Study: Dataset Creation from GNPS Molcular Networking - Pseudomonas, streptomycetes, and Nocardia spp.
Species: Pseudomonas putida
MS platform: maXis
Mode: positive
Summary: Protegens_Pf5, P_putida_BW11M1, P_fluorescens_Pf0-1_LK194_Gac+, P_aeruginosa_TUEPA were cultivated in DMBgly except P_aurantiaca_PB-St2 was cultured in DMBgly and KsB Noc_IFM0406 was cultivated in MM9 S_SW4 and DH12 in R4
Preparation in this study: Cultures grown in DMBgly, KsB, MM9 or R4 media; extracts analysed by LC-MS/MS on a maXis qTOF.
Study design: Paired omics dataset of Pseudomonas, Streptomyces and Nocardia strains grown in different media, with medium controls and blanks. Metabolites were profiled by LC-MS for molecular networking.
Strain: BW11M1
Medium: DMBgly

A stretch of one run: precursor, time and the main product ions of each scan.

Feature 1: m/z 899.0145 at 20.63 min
240.0985 = 97, 242.1501 = 117, 256.2280 = 424, 258.1084 = 478, 284.2226 = 666, 357.1780 = 200, 389.1854 = 146, 413.2652 = 254, 506.2640 = 118, 541.3248 = 419, 542.3269 = 154, 634.3241 = 165, 640.3928 = 999, 641.3957 = 400, 642.3992 = 105, 747.4078 = 200, 753.4776 = 357, 754.4803 = 178

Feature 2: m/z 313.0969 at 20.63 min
144.0445 = 248, 185.0703 = 47, 198.0555 = 68, 269.1084 = 41, 271.1235 = 65, 284.1216 = 62, 285.1023 = 49, 311.1299 = 999, 313.0977 = 195

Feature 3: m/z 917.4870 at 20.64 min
227.2025 = 194, 242.1511 = 216, 245.1078 = 171, 282.2425 = 472, 310.2377 = 504, 313.0967 = 988, 314.1001 = 213, 345.1251 = 999, 346.1283 = 315, 355.2356 = 198, 373.2444 = 273, 486.3312 = 225, 591.5377 = 301, 593.5519 = 330, 666.4075 = 243, 667.4081 = 226, 700.3554 = 214, 727.4752 = 279

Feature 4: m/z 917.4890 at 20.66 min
242.1491 = 238, 258.1078 = 395, 282.2445 = 392, 284.2243 = 223, 310.2392 = 283, 311.2402 = 210, 313.0964 = 999, 314.1016 = 194, 345.1233 = 626, 346.1269 = 212, 355.2326 = 392, 468.1760 = 247, 469.1709 = 195, 486.3322 = 185, 591.5317 = 191, 640.3901 = 239, 727.4747 = 191, 795.3160 = 187

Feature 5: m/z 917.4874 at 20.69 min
227.2019 = 255, 242.1508 = 469, 256.2296 = 242, 258.1083 = 335, 260.1629 = 269, 282.2431 = 310, 284.2253 = 307, 310.2401 = 366, 313.0991 = 357, 345.1228 = 281, 413.2677 = 281, 468.1720 = 999, 469.1700 = 274, 577.5143 = 234, 591.5369 = 394, 640.3940 = 230, 666.4091 = 420, 727.4759 = 234

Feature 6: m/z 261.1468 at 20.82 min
71.0860 = 144, 84.0094 = 999, 84.9606 = 262, 85.0102 = 153, 102.0197 = 371, 120.0314 = 213, 120.0455 = 196, 125.0366 = 305, 130.0646 = 146, 132.0441 = 161, 144.0427 = 137, 175.0627 = 161, 186.0090 = 177, 188.0706 = 239, 208.9609 = 130, 245.1095 = 142, 258.1007 = 163, 259.1087 = 251

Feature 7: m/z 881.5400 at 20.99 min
86.0972 = 141, 242.1502 = 178, 256.2284 = 485, 258.1093 = 247, 259.1079 = 109, 284.2236 = 999, 285.2247 = 127, 355.2331 = 166, 357.1749 = 161, 359.2330 = 111, 373.2469 = 119, 413.2656 = 286, 541.3253 = 171, 600.3754 = 102, 623.3674 = 107, 640.3937 = 495, 641.3972 = 166, 753.4808 = 146

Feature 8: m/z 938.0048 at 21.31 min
312.1151 = 131, 344.1881 = 54, 501.2764 = 51, 535.1705 = 51, 572.1927 = 53, 601.2928 = 63, 627.3943 = 82, 640.3946 = 51, 643.3749 = 999, 644.3760 = 162, 700.3540 = 53, 781.2993 = 106, 782.3039 = 56, 795.3184 = 149, 796.3130 = 70, 907.4062 = 64, 908.4046 = 89, 938.0070 = 281

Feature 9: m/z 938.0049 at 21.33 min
211.1181 = 100, 252.1957 = 89, 287.1176 = 120, 312.1122 = 162, 344.1901 = 370, 426.1306 = 90, 643.3740 = 999, 697.2938 = 118, 781.3032 = 172, 782.2990 = 126, 795.3106 = 348, 796.3217 = 165, 797.3243 = 104, 905.5060 = 99, 906.0040 = 126, 907.4064 = 87, 908.4011 = 193, 938.0117 = 502

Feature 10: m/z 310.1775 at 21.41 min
146.0244 = 57, 167.0610 = 288, 185.0715 = 999, 186.0752 = 111, 195.0554 = 133, 213.0664 = 415, 284.0974 = 71, 302.1060 = 61

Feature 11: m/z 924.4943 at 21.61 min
256.2290 = 22, 258.1086 = 50, 284.2221 = 86, 334.1971 = 39, 447.2814 = 25, 523.3220 = 46, 541.3242 = 54, 636.4069 = 55, 640.3931 = 168, 641.3972 = 60, 753.4756 = 84, 754.4772 = 23, 782.3001 = 23, 881.5334 = 28, 892.4998 = 84, 892.9982 = 106, 893.5005 = 35, 924.4999 = 999

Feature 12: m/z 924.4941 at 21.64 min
86.0966 = 28, 256.2280 = 31, 258.1083 = 25, 284.2216 = 38, 339.2911 = 17, 357.1767 = 17, 413.2652 = 19, 523.3235 = 22, 541.3241 = 41, 636.4088 = 24, 640.3933 = 98, 641.3966 = 35, 753.4802 = 54, 892.5023 = 117, 893.0014 = 95, 893.5073 = 41, 894.0122 = 21, 924.5007 = 999
